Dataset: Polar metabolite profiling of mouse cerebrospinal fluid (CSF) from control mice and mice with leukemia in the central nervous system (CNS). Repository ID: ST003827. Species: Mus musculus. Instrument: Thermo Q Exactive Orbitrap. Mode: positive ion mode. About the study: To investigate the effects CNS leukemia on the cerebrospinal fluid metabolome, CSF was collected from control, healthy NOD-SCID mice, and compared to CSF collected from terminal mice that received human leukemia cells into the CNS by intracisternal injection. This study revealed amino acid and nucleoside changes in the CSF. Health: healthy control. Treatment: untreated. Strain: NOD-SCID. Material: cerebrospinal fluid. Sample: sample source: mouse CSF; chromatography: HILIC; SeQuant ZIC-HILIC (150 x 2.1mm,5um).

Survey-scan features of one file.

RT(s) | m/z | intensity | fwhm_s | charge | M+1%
1038 | 157.083 | 1.4e6 | 35 | - | -
1038 | 656.800 | 1.3e6 | 27 | - | -
1038 | 835.756 | 1.3e6 | 21 | - | -
1038 | 625.800 | 1.1e6 | 13 | - | -
1038 | 583.808 | 1.0e6 | 19 | - | -
1038 | 689.772 | 8.9e5 | 16 | - | -
1038 | 408.869 | 8.7e5 | 17 | - | -
1038 | 865.284 | 8.7e5 | 21 | 2 | 56
1038 | 539.846 | 8.0e5 | 27 | - | -
1038 | 834.284 | 7.3e5 | 22 | 2 | 84
1038 | 122.083 | 7.1e5 | 14 | - | -
1038 | 795.737 | 6.4e5 | 14 | - | -
1038 | 876.274 | 6.2e5 | 22 | - | -
1038 | 761.292 | 5.8e5 | 27 | - | -
1038 | 635.319 | 5.7e5 | 10 | - | -
1038 | 730.293 | 5.6e5 | 16 | - | -
1038 | 142.967 | 4.6e5 | 22 | - | -
1038 | 929.257 | 4.5e5 | 19 | 2 | 113
1038 | 859.709 | 4.3e5 | 19 | - | -
1038 | 435.854 | 4.0e5 | 24 | - | -
1038 | 528.854 | 3.3e5 | 17 | - | -
1038 | 77.643 | 3.2e5 | 16 | - | -
1038 | 497.855 | 3.1e5 | 16 | - | -
1038 | 90.976 | 3.1e5 | 14 | - | -
1038 | 73.195 | 3.0e5 | 29 | - | -
1038 | 784.778 | 3.0e5 | 29 | - | -
1038 | 82.089 | 2.9e5 | 25 | - | -
1038 | 482.822 | 2.6e5 | 22 | - | -
1040 | 875.773 | 2.5e6 | 22 | - | -
1040 | 954.683 | 2.3e6 | 24 | 1 | 16
1040 | 707.809 | 2.2e6 | 24 | - | -
1040 | 813.773 | 2.2e6 | 24 | - | -
1040 | 886.763 | 2.2e6 | 24 | - | -
1040 | 848.718 | 2.1e6 | 22 | - | -
1040 | 541.818 | 1.8e6 | 21 | - | -
1040 | 855.764 | 1.7e6 | 17 | - | -
1040 | 398.884 | 1.7e6 | 30 | - | -
1040 | 897.756 | 1.4e6 | 17 | - | -
1040 | 824.763 | 1.4e6 | 19 | - | -
1040 | 667.792 | 1.4e6 | 21 | - | -
1040 | 169.980 | 1.3e6 | 38 | - | -
1040 | 751.772 | 1.3e6 | 19 | - | -
1040 | 526.831 | 1.2e6 | 30 | - | -
1040 | 645.809 | 1.2e6 | 24 | - | -
1040 | 487.867 | 1.2e6 | 33 | - | -
1040 | 793.764 | 1.1e6 | 24 | - | -
1040 | 643.837 | 1.1e6 | 29 | - | -
1040 | 711.754 | 1.0e6 | 17 | - | -
1040 | 302.904 | 1.0e6 | 35 | - | -
1040 | 888.739 | 1.0e6 | 24 | 1 | 83
1040 | 274.924 | 1.0e6 | 13 | - | -
1040 | 877.746 | 8.5e5 | 16 | - | -
1040 | 320.903 | 8.4e5 | 29 | - | -
1040 | 823.294 | 8.0e5 | 24 | 2 | 110
1040 | 908.744 | 7.8e5 | 19 | - | -
1040 | 170.950 | 7.5e5 | 41 | - | -
1040 | 773.755 | 7.0e5 | 16 | - | -
1040 | 357.907 | 6.0e5 | 22 | - | -
1040 | 750.302 | 5.6e5 | 25 | - | -
1040 | 234.901 | 5.5e5 | 43 | - | -
1040 | 845.275 | 5.5e5 | 22 | - | -
1040 | 532.832 | 5.5e5 | 32 | - | -
1040 | 438.832 | 4.9e5 | 24 | - | -
1040 | 898.256 | 4.7e5 | 10 | - | -
1040 | 514.832 | 4.5e5 | 22 | - | -
1040 | 772.283 | 4.4e5 | 25 | 2 | 93
1040 | 162.997 | 3.9e5 | 25 | - | -
1040 | 921.708 | 3.8e5 | 24 | - | -
1040 | 868.728 | 3.2e5 | 17 | - | -
1040 | 70.754 | 3.1e5 | 32 | - | -
1040 | 668.293 | 2.8e5 | 10 | - | -
1040 | 82.088 | 2.6e5 | 25 | - | -
1040 | 149.023 | 2.2e5 | 14 | - | -
1040 | 80.085 | 2.1e5 | 27 | - | -
1042 | 718.801 | 2.1e6 | 22 | - | -
1042 | 917.765 | 1.6e6 | 24 | - | -
1042 | 910.720 | 1.6e6 | 24 | - | -
1042 | 234.929 | 1.5e6 | 33 | - | -
1042 | 709.782 | 1.2e6 | 24 | - | -
1042 | 234.927 | 1.1e6 | 43 | - | -
1042 | 801.813 | 8.5e5 | 27 | 1 | 44
1042 | 499.827 | 7.8e5 | 25 | - | -
1042 | 340.903 | 6.9e5 | 22 | - | -
1042 | 866.723 | 6.0e5 | 33 | - | -
1042 | 700.765 | 5.8e5 | 19 | - | -
1042 | 854.793 | 5.7e5 | 22 | - | -
1042 | 792.793 | 5.5e5 | 8 | - | -
1042 | 423.879 | 5.1e5 | 21 | - | -
1042 | 887.267 | 5.0e5 | 25 | - | -
1042 | 722.777 | 5.0e5 | 22 | - | -
1042 | 719.301 | 4.9e5 | 24 | - | -
1042 | 918.266 | 4.8e5 | 27 | - | -
1042 | 740.814 | 4.0e5 | 22 | - | -
1042 | 235.013 | 3.9e5 | 25 | - | -
1042 | 75.200 | 3.8e5 | 30 | - | -
1042 | 236.933 | 3.8e5 | 35 | - | -
1042 | 590.854 | 3.7e5 | 14 | - | -
1042 | 86.974 | 2.8e5 | 17 | - | -
1042 | 80.084 | 2.3e5 | 25 | - | -
1043 | 811.801 | 2.9e6 | 24 | - | -
